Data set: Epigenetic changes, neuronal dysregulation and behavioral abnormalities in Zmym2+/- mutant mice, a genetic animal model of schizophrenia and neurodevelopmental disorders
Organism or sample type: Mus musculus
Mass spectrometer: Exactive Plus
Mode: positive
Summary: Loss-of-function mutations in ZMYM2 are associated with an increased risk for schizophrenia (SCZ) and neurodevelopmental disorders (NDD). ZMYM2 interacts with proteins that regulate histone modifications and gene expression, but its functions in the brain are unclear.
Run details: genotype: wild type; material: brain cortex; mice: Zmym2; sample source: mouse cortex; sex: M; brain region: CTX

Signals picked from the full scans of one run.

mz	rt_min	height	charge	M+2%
819.628	10.58	7.8e6	1	17
835.602	10.58	2.3e6	1	21
828.688	10.58	2.2e6	1	21
550.557	10.69	1.5e6	1	8
832.243	10.74	1.1e6	1	63
729.638	11.05	8.1e5	1	12
760.586	11.07	9.2e5	1	26
578.588	11.10	8.4e5	1	-
812.657	11.12	8.4e6	1	18
817.612	11.12	4.5e6	1	19
826.672	11.12	3.5e6	1	18
795.630	11.13	1.8e6	1	20
833.586	11.13	9.7e5	1	24
887.691	11.22	2.5e6	1	21
882.735	11.22	2.4e6	1	24
903.664	11.22	8.6e5	1	26
906.262	11.26	9.0e5	1	80
441.299	11.28	1.1e6	-	-
419.317	11.30	3.3e6	-	-
768.709	11.39	1.0e6	1	15
794.725	11.50	1.3e6	1	-
968.773	11.50	8.4e5	1	25
782.725	11.54	1.0e6	1	15
420.320	11.61	9.5e5	-	-
450.359	11.63	1.0e6	-	-
820.741	11.63	1.3e6	1	-
808.741	11.67	1.1e6	1	-
796.741	11.70	2.1e6	1	16
801.696	11.70	1.1e6	1	15
880.720	11.73	3.2e6	1	22
885.675	11.73	1.4e6	1	23
894.736	11.74	1.1e6	1	-
980.280	11.74	8.1e5	1	90
896.773	11.74	2.8e6	1	-
901.727	11.74	1.7e6	1	-
827.711	11.81	1.1e6	1	16
369.352	11.81	9.8e5	1	5
822.756	11.81	2.2e6	1	-
922.788	11.83	2.2e6	1	23
927.743	11.83	1.1e6	1	24
